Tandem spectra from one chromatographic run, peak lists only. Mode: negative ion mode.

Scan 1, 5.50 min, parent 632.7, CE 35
548.3 100
464.3 32
380.5 8

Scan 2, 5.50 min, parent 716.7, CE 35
632.2 100
548.3 62
630.4 13
464.3 13
380.6 6

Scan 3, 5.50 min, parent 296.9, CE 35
128.8 100
212.7 38

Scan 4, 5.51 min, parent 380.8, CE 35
296.6 100

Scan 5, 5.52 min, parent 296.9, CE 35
128.8 100
212.7 38

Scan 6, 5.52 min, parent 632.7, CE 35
548.3 100
464.4 30
546.4 7
380.4 7
549.2 5

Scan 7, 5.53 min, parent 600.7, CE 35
554.3 100
514.5 36
516.7 36
515.8 9
582.6 7

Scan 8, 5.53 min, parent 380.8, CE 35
296.6 100

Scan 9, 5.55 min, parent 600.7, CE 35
554.4 100
516.4 28
514.5 25

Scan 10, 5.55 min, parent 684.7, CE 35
598.4 100
600.5 63
599.5 15
601.7 6
636.3 6
638.5 4

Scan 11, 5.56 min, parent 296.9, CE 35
128.9 100
212.7 37

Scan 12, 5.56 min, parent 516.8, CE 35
432.6 100
498.7 72
470.6 64
499.8 38
431.8 32
516.9 6
468.9 5
462.0 5
296.0 5
497.1 5

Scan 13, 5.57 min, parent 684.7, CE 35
600.6 100
598.5 67
599.6 43
601.6 30
597.9 21
637.7 21
636.5 11
638.6 7
665.2 6
666.1 4

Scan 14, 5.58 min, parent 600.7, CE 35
516.7 100
517.7 71
554.7 55
514.7 24
515.7 24
582.6 21
553.9 14
583.7 10
514.1 9
552.8 9

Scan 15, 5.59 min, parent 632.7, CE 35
548.5 100
546.6 83
547.7 44
584.7 42
549.6 36
586.6 24
614.7 15
585.9 15
464.4 14
612.7 11

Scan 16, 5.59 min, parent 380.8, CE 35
169.9 100
296.7 93
361.9 79
378.9 78
363.9 43
297.9 36
282.9 18
363.0 18
361.3 16
172.0 16

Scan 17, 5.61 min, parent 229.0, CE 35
144.9 100
132.0 25
96.8 23
131.0 8
145.9 6

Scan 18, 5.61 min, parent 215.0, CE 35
130.9 100
131.9 43

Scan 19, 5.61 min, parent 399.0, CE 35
315.8 100
314.8 88
227.9 67
214.0 63
229.0 55
230.0 54
353.9 37
132.0 30
324.8 28
299.9 28

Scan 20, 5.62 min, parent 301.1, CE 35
131.9 100
130.9 54

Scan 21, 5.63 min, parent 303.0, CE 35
132.0 100

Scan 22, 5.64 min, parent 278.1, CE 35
145.0 100
130.9 96
131.9 44
146.0 14
96.8 5

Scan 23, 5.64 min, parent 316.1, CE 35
131.9 100
144.9 13
130.9 10
132.9 5
225.0 4

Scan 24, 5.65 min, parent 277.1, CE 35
145.0 100
131.0 85
96.9 12

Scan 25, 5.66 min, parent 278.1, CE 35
131.9 100
145.0 45
131.0 42
96.8 10
145.9 6

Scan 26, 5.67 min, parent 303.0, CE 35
131.9 100

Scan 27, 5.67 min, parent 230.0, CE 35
132.0 100

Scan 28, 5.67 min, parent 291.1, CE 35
144.9 100
242.1 7

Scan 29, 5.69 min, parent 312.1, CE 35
131.9 100

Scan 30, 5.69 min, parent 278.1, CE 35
96.9 100
130.9 17
145.0 11
132.0 7

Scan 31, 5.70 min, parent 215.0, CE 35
179.0 100
132.0 27
161.1 8
131.2 8
113.0 7
119.0 6
130.6 5

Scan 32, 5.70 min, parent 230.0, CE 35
131.9 100

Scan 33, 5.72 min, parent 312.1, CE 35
131.9 100
130.9 9

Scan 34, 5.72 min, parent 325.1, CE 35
144.9 100
127.0 5

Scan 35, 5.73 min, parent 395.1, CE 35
194.9 100
145.9 56
217.0 53
177.0 31
215.9 24
215.0 21
146.8 12
379.1 9
325.1 6
261.2 6

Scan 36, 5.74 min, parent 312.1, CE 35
131.9 100
131.0 8

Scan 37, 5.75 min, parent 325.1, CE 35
145.0 100
127.0 4

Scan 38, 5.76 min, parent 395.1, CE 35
259.1 100
377.1 61
252.8 50
275.1 46
374.9 32
302.2 21
322.1 20
215.2 19
222.8 17
378.6 12

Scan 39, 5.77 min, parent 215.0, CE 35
178.9 100
180.0 8
160.9 5

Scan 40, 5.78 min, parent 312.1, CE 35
132.0 100
131.1 9

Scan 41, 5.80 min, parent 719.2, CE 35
377.0 100
341.0 11

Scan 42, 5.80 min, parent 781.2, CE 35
439.0 100

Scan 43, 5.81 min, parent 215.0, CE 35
178.9 100
179.9 6
160.9 5

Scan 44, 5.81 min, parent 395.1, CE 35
214.9 100
377.0 10
376.0 6
274.8 5

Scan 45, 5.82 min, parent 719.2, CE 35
377.1 100
341.0 11

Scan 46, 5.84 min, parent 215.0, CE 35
178.9 100
180.0 6
160.9 5

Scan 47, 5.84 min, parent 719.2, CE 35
377.0 100
341.1 10

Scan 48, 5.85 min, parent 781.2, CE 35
439.0 100

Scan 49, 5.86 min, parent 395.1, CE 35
215.0 100
305.0 94
357.1 74
272.2 53
295.8 44
377.2 39
259.1 35
297.7 35
201.8 27
358.1 26

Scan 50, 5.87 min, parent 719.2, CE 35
377.0 100
341.2 11

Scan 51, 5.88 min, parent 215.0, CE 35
178.9 100
180.0 5
161.0 5

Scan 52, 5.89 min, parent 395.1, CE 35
304.9 100
274.9 95
247.0 83
172.0 82
377.1 81
359.4 77
306.2 70
259.1 67
314.4 60
271.9 52

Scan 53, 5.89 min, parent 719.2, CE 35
377.0 100
341.2 10

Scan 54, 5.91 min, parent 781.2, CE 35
439.0 100

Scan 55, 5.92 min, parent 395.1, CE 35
216.9 100
360.9 52
216.1 41
215.1 31
378.0 23
322.9 22
306.8 14
350.8 10
198.9 10
305.9 10

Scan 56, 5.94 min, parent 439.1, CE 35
259.1 100
341.1 35
421.0 30
276.9 19

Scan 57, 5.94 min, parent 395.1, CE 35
217.0 100
215.9 28
323.0 20
360.9 20
215.1 15
379.0 12
378.1 11
307.0 9
194.7 8
198.9 8

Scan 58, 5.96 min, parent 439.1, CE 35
259.0 100
341.0 36
277.0 16
420.9 11

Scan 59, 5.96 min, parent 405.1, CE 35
345.9 100
222.9 72
306.0 54
268.1 52
224.0 50
368.0 40
387.0 34
222.0 22
267.0 21
385.9 18

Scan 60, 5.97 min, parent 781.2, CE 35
439.0 100
680.9 11
681.9 4

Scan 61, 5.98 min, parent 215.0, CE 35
178.9 100
180.0 6
161.0 5

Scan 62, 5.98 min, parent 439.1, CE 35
258.9 100
341.1 28
421.1 20
277.0 14
258.3 7
342.0 5
422.1 4

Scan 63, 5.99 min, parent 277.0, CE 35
96.9 100

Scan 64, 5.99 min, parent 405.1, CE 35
306.1 100
346.0 98
222.8 41
223.8 38
224.9 26
266.9 24
268.0 18
368.0 17
360.0 15
386.9 15

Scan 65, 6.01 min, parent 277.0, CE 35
96.8 100

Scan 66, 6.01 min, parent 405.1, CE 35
305.9 100
346.1 80
267.1 40
222.9 35
386.9 27
368.0 25
224.0 24
225.1 20
386.0 19
360.0 17

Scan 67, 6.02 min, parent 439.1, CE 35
259.0 100
341.0 20
421.1 16
276.9 10
342.0 9

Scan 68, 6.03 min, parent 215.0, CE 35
178.9 100
180.1 7
160.9 5

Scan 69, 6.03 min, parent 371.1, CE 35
191.0 100

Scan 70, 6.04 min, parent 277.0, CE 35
96.8 100

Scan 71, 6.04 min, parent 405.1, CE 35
306.1 100
267.0 98
346.1 62
268.0 52
191.0 45
201.9 42
222.9 40
223.9 32
225.0 25
387.0 25

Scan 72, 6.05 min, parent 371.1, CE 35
191.0 100

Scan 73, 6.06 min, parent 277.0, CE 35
96.8 100

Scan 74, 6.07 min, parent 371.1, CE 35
191.0 100

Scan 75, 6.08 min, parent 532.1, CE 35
191.1 100
395.0 65
394.0 37
498.1 23
257.9 23
495.2 20
189.2 19
348.0 14
349.7 14
353.1 14

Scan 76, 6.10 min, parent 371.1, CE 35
190.9 100

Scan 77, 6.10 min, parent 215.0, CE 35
179.0 100
180.0 7
160.9 5

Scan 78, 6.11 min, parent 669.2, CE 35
531.0 100
649.2 96
404.0 78
446.8 64
326.7 62
509.7 56
472.8 53
323.2 50
526.7 50
601.7 49

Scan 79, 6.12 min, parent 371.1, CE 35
191.0 100

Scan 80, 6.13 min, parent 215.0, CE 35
178.9 100
160.9 6
180.1 6

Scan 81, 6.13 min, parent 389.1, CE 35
209.0 100
342.0 21
343.0 7
341.2 5

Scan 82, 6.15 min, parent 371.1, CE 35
190.9 100

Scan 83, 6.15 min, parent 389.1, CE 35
342.1 100
208.9 83
274.0 12
340.9 11
231.0 9
325.2 6
343.0 6
251.2 6
371.0 5
372.0 5

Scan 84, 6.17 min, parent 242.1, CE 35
157.0 100
223.6 50
126.9 28
179.0 15
96.8 9
205.0 9
182.1 8
224.6 7
225.4 7
181.0 6

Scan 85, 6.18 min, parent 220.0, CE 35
161.0 100
163.0 53
201.9 21
203.0 19
162.2 7
129.0 6
173.0 6

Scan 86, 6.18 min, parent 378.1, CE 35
341.0 100
218.8 10
342.0 10
215.1 7
306.1 5

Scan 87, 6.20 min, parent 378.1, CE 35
341.0 100
306.0 13
342.0 12
215.0 11
218.8 10

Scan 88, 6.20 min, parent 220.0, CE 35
160.9 100
162.9 59
201.9 48
203.0 18
162.0 8
174.9 6
172.9 5

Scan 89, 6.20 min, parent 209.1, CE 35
128.9 100
158.9 44
110.9 13
87.0 11
84.9 9
141.0 8
191.0 6
130.0 5
162.8 4
99.1 4

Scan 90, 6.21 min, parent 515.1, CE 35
377.0 100
415.7 24
355.7 19
377.8 16
497.4 10
496.0 9
451.0 7
454.8 7
470.9 7
437.0 6

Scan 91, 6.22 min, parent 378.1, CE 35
341.0 100
306.0 30
219.0 20
342.0 9
215.1 7
220.9 5
220.0 4

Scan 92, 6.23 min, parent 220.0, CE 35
161.0 100
201.9 54
163.0 51
202.9 20
162.2 10
172.8 8
175.0 6

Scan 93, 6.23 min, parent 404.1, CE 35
222.9 100
267.0 16
245.0 9
305.1 8
223.9 8
290.0 8
386.0 7
209.0 7
337.1 6
313.0 6

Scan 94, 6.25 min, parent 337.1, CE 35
277.0 100
156.9 17
278.0 11

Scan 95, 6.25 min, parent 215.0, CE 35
178.9 100
180.0 6
161.0 5

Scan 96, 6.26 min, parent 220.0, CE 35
160.9 100
163.0 53
202.0 43
203.0 9
161.9 7
174.9 5
173.1 5

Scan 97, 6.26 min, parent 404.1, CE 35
222.9 100
220.9 11
385.0 10
244.9 8
386.1 8
209.1 7
337.0 6
223.9 6
367.1 6
193.1 6

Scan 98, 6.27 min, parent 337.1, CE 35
277.0 100
156.9 14
278.0 10
175.0 4

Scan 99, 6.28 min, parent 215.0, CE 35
178.8 100
179.9 6
160.9 5

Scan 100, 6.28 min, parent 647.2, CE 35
471.1 100
629.0 58
499.0 21
587.1 16
571.0 16
472.2 16
630.2 16
605.1 15
322.0 14
439.1 8

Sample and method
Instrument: Thermo Scientific LTQ FT
Accession: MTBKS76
